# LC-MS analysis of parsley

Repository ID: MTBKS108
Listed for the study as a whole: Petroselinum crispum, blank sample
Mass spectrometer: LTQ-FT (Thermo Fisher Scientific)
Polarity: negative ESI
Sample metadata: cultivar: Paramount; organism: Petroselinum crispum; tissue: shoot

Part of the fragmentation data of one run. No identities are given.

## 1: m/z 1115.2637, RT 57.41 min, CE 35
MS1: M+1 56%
Product m/z,RelativeIntensity
446.219,846
1071.366,1000

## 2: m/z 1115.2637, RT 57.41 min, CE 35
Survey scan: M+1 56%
Product m/z,RelativeIntensity
556.985,38
872.267,59
939.328,96
986.588,41
1026.971,207
1028.099,1000
1028.734,35
1044.473,81
1071.884,669
1072.909,55
1083.320,78
1092.382,37
1098.006,92
1099.598,32

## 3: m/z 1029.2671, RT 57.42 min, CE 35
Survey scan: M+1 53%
Product m/z,RelativeIntensity
703.000,550
775.375,479
822.054,372
850.802,226
865.151,786
985.191,1000

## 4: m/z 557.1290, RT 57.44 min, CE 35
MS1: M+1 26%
Product m/z,RelativeIntensity
471.165,35
513.084,1000

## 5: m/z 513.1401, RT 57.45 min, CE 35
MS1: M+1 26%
Product m/z,RelativeIntensity
163.042,436
325.208,63
349.179,1000
469.226,363

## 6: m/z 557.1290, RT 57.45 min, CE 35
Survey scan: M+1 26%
Product m/z,RelativeIntensity
513.108,1000

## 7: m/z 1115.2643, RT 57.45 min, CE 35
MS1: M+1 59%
Product m/z,RelativeIntensity
509.389,848
1027.168,1000

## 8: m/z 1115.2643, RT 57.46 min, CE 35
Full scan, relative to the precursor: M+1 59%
Product m/z,RelativeIntensity
446.162,46
513.048,61
514.308,37
987.172,36
1027.131,481
1028.176,1000
1071.362,341
1072.161,264

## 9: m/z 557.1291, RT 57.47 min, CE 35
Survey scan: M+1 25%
Product m/z,RelativeIntensity
513.093,1000

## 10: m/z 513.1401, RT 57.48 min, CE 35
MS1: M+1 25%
Product m/z,RelativeIntensity
162.992,389
325.194,55
349.112,1000
367.099,32
469.204,352

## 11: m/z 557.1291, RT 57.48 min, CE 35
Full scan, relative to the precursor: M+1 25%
Product m/z,RelativeIntensity
513.127,1000
514.118,38

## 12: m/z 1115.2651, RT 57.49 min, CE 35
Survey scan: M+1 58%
Product m/z,RelativeIntensity
405.412,63
448.787,60
583.026,118
761.271,51
907.496,79
948.513,159
956.959,84
966.487,163
969.406,158
1028.541,375
1029.198,1000
1072.567,212
1073.199,334
1079.903,267

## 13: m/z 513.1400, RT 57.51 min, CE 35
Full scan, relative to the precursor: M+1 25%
Product m/z,RelativeIntensity
162.998,430
325.219,60
349.088,1000
469.240,348

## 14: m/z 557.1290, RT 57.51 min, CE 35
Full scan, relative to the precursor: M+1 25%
Product m/z,RelativeIntensity
513.134,1000
514.129,38

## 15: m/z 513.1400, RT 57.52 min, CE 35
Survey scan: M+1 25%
Product m/z,RelativeIntensity
163.031,580
164.032,140
325.148,88
326.278,36
349.113,1000
350.107,580
469.208,294
470.281,289

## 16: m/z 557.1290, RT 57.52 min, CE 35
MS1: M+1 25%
Product m/z,RelativeIntensity
473.125,33
513.349,125
514.355,395
515.158,1000

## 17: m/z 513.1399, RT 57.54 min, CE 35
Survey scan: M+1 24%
Product m/z,RelativeIntensity
162.967,506
164.078,131
325.187,89
349.170,1000
350.169,569
469.252,190
470.221,345

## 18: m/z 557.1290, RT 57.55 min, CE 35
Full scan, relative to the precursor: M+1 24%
Product m/z,RelativeIntensity
513.305,130
514.281,1000
515.177,943

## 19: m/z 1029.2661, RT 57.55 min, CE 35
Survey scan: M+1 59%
Product m/z,RelativeIntensity
985.161,1000

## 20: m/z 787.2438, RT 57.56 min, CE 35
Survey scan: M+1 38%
Product m/z,RelativeIntensity
269.137,84
587.186,1000
605.183,84

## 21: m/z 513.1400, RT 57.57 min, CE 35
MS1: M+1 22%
Product m/z,RelativeIntensity
163.011,535
164.086,259
325.107,62
326.242,60
349.158,801
350.139,1000
368.088,32
469.110,100
470.249,568

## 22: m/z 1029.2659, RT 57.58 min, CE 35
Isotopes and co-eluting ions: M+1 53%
Product m/z,RelativeIntensity
813.967,33
985.054,1000
1010.878,46

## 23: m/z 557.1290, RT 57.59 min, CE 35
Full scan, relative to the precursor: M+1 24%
Product m/z,RelativeIntensity
473.162,31
513.164,81
514.157,342
515.114,1000

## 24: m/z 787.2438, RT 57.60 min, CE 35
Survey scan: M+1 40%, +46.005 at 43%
Product m/z,RelativeIntensity
269.154,81
587.211,1000
605.209,80

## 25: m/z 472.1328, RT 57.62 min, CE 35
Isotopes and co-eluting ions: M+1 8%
Product m/z,RelativeIntensity
144.963,64
162.990,667
164.082,311
307.094,882
308.180,1000
325.100,351
326.199,483
427.250,142
428.280,422

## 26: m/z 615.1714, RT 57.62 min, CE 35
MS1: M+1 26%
Product m/z,RelativeIntensity
307.119,174
308.148,124
325.144,51
326.226,67
349.205,43
350.246,55
390.161,47
425.061,69
426.236,105
427.286,180
428.331,443
451.074,111
452.132,232
469.185,450
470.156,1000
471.145,404
472.172,912
509.414,73
510.212,209
513.147,61
514.207,277
543.719,66
553.191,66
554.248,204
564.754,38
570.015,126
572.184,109
584.755,39

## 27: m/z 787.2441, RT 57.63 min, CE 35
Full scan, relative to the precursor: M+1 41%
Product m/z,RelativeIntensity
269.136,75
587.208,1000
605.169,77

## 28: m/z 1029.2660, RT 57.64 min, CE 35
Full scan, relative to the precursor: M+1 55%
Product m/z,RelativeIntensity
445.265,31
986.087,1000
1010.633,40

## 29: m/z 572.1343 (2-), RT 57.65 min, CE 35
Product m/z,RelativeIntensity
269.022,44
427.206,81
471.137,533
472.117,91
473.184,34
495.208,64
513.189,36
526.941,48
539.069,237
551.113,38
587.156,138
605.218,1000
606.135,111
629.233,120
630.983,76
673.115,242
674.069,40

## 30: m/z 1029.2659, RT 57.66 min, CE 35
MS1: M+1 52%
Product m/z,RelativeIntensity
592.171,67
822.372,40
943.648,35
953.704,35
985.586,151
986.235,1000

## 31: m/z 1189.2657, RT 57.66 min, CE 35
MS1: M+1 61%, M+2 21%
Product m/z,RelativeIntensity
1145.163,1000

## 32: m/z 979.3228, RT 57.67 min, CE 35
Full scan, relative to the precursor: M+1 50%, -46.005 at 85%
Product m/z,RelativeIntensity
281.832,97
307.183,75
373.214,67
431.466,120
443.408,143
473.473,76
545.165,1000
563.242,621
587.323,233
607.511,593
709.483,285
757.847,105
773.567,434
798.429,181
833.113,68
834.496,75
869.288,195
883.474,114
889.406,75
907.395,128
935.189,768
949.272,369
951.560,262
961.228,430

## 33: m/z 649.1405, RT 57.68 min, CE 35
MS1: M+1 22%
Product m/z,RelativeIntensity
272.276,40
490.156,46
516.206,35
546.258,106
547.446,44
605.183,1000
606.522,42
617.249,35
630.346,62
631.276,113

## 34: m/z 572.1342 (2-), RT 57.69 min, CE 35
Product m/z,RelativeIntensity
269.082,31
307.150,44
427.268,90
471.156,576
472.074,73
473.153,46
495.069,65
539.066,249
551.393,67
587.186,172
605.195,1000
606.200,103
629.193,102
631.139,64
673.128,240
980.972,40

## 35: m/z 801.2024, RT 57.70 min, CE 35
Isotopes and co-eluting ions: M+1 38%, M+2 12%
Product m/z,RelativeIntensity
285.167,34
665.223,194
771.200,648
783.128,1000

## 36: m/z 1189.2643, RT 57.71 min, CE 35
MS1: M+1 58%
Product m/z,RelativeIntensity
1145.053,1000

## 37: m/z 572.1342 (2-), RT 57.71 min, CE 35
Product m/z,RelativeIntensity
269.083,49
427.258,34
471.107,407
472.212,121
495.087,67
539.055,243
540.112,58
551.186,71
587.129,168
588.248,37
605.168,1000
606.205,243
629.194,101
631.167,68
673.046,267
674.046,59
981.100,41

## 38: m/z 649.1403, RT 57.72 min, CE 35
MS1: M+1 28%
Product m/z,RelativeIntensity
516.268,49
546.162,85
547.218,81
605.205,1000
616.454,35
630.329,39
631.204,38

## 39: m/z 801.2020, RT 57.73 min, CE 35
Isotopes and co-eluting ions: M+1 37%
Product m/z,RelativeIntensity
285.197,33
665.232,157
771.123,675
783.185,1000

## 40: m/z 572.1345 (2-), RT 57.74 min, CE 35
Product m/z,RelativeIntensity
269.034,53
307.116,64
427.217,122
471.099,621
472.141,90
473.212,51
495.144,83
527.200,34
539.035,226
551.104,38
587.195,159
605.148,1000
606.243,97
629.192,105
631.268,62
673.041,232
674.114,38
981.049,42

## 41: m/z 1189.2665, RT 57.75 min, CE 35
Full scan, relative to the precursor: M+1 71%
Product m/z,RelativeIntensity
1145.140,1000

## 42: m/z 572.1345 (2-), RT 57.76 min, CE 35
Product m/z,RelativeIntensity
269.192,40
427.132,39
471.211,412
472.179,133
473.259,48
495.122,63
539.063,261
540.115,49
551.170,37
587.175,154
605.185,1000
606.201,234
629.227,87
630.289,34
631.169,47
673.115,241
674.081,52
981.025,38

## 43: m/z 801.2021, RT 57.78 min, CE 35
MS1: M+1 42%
Product m/z,RelativeIntensity
285.152,40
665.151,162
771.271,645
783.165,1000

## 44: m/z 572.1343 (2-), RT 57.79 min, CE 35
Product m/z,RelativeIntensity
269.136,45
427.105,38
428.251,33
471.127,366
472.165,126
473.145,42
495.156,68
539.062,238
540.101,61
551.226,50
587.152,136
605.191,1000
606.178,276
629.224,100
630.351,30
631.239,67
673.044,267
674.094,67
981.098,54

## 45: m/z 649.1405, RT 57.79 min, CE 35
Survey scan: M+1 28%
Product m/z,RelativeIntensity
254.021,33
272.105,156
375.343,46
417.306,54
516.298,55
545.623,42
546.532,98
547.266,100
563.157,37
587.284,40
605.132,1000
605.850,70
630.295,36
631.361,86

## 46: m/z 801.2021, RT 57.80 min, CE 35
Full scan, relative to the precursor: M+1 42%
Product m/z,RelativeIntensity
665.125,137
666.237,152
771.314,326
772.187,543
783.109,472
784.152,1000

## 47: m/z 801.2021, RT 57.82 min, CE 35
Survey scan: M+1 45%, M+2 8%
Product m/z,RelativeIntensity
285.119,30
665.227,140
666.246,117
771.203,266
772.236,569
783.160,479
784.224,1000

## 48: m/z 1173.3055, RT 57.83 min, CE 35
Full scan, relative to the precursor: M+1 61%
Product m/z,RelativeIntensity
1087.215,34
1129.122,1000

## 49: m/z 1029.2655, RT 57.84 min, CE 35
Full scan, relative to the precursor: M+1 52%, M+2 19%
Product m/z,RelativeIntensity
967.702,41
984.740,36
986.046,1000

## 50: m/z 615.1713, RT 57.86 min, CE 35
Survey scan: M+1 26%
Product m/z,RelativeIntensity
307.244,174
325.196,85
349.129,84
389.185,45
425.229,112
427.247,464
451.166,212
469.262,1000
471.132,861
509.166,153
513.163,240
553.163,200
571.280,87
597.282,51

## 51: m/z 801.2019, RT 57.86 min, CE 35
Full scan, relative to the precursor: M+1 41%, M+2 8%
Product m/z,RelativeIntensity
285.142,31
665.141,162
666.184,154
771.144,318
772.185,677
783.348,758
784.181,1000
